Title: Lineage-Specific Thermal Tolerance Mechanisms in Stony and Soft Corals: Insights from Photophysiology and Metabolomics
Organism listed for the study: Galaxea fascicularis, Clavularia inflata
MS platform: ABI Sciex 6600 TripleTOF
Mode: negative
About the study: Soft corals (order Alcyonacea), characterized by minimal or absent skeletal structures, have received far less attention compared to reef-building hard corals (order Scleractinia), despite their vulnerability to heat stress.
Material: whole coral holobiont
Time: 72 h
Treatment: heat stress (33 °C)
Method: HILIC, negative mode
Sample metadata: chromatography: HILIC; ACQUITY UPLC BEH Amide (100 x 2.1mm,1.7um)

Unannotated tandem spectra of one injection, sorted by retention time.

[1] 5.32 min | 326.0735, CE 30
strong (>30%): 150.0587 248.9960
medium (5-30%): 244.0898

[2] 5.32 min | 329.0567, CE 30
strong (>30%): 150.0549
medium (5-30%): 61.9885 142.0869 167.0545 226.0697 244.0814 248.9716

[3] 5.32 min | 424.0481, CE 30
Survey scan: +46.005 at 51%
strong (>30%): 150.0571 179.0519 244.0788
medium (5-30%): 244.0628 244.1253

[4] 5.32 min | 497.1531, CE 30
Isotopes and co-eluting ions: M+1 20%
strong (>30%): 226.0940 270.0737 453.2295
medium (5-30%): 150.0575 164.0635 376.1455

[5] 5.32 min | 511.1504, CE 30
strong (>30%): 150.0523 244.0850 266.1534 511.1570
medium (5-30%): 244.0685 248.0531 265.1362 266.0533

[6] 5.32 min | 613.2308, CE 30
strong (>30%): 244.0809

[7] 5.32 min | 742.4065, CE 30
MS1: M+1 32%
strong (>30%): 742.4138
medium (5-30%): 698.3945

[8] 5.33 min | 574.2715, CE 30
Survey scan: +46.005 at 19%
strong (>30%): 530.2551 574.2676
medium (5-30%): 154.0590 244.0825 432.7552 500.2617 512.2455 544.2675

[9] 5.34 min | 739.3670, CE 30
strong (>30%): 739.3632
weak (<5%): 695.3449

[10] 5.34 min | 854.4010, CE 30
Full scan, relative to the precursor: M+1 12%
strong (>30%): 854.4048
weak (<5%): 780.5932

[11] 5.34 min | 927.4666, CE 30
strong (>30%): 883.4476
medium (5-30%): 156.9974

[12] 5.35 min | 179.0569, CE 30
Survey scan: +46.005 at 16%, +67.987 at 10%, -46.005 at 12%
strong (>30%): 59.0136 90.9708
medium (5-30%): 59.0187

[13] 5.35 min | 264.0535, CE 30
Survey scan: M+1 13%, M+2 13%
strong (>30%): 59.0137 96.0438
medium (5-30%): 89.0219

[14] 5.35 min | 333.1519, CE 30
strong (>30%): 61.9888

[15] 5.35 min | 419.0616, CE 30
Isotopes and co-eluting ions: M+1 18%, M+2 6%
strong (>30%): 145.0129 182.9165 320.8331 359.0442 359.0545
medium (5-30%): 59.0166 112.9886 145.0248 220.8879 222.9103 231.0219 359.0259 419.0558

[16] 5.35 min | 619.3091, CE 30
strong (>30%): 545.2771 575.2747 601.2703

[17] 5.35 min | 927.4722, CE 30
strong (>30%): 927.4647
medium (5-30%): 156.9962

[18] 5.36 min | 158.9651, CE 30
strong (>30%): 59.0141
medium (5-30%): 60.9935

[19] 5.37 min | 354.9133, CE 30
strong (>30%): 59.0138 158.9630 159.0128
medium (5-30%): 114.9813 126.0237 132.9783 156.9878 156.9966 236.8640 254.8582

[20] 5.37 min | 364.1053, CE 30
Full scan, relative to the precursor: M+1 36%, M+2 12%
strong (>30%): 101.0220 108.0446 142.0339 238.8664

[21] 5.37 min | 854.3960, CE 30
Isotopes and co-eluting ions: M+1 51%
strong (>30%): 854.4048
medium (5-30%): 472.7416 694.6547
weak (<5%): 596.6381 694.6270 712.6730

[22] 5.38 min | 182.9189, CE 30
strong (>30%): 70.0293 99.9629 109.0159
medium (5-30%): 68.0131 82.9798 137.0103

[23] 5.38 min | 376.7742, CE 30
strong (>30%): 182.9282 238.8595
medium (5-30%): 59.0196 98.9454 182.9153 236.8688 320.8282

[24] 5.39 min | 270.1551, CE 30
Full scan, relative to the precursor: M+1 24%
strong (>30%): 141.1031 183.1197
medium (5-30%): 70.0289 138.1072
weak (<5%): 166.1080

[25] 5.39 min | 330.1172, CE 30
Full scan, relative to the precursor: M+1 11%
strong (>30%): 183.1271
medium (5-30%): 59.0157 141.1008 166.0945

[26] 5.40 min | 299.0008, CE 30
strong (>30%): 59.0161 98.9486 157.0340 201.0223 236.8609
medium (5-30%): 59.9865 72.9671 102.9701 236.8816

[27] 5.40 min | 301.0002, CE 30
strong (>30%): 59.0161 98.9481 203.0308 238.8611
medium (5-30%): 100.9466 100.9529

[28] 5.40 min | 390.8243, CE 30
strong (>30%): 236.8610
medium (5-30%): 59.0149 98.9502

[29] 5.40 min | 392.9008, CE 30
strong (>30%): 59.0151 156.9899 336.8158
medium (5-30%): 59.0271 116.9588 188.9058 236.8557 236.8752 238.8533 268.8764

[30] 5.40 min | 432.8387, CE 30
strong (>30%): 236.8600
medium (5-30%): 162.0287 252.8369
weak (<5%): 59.0137
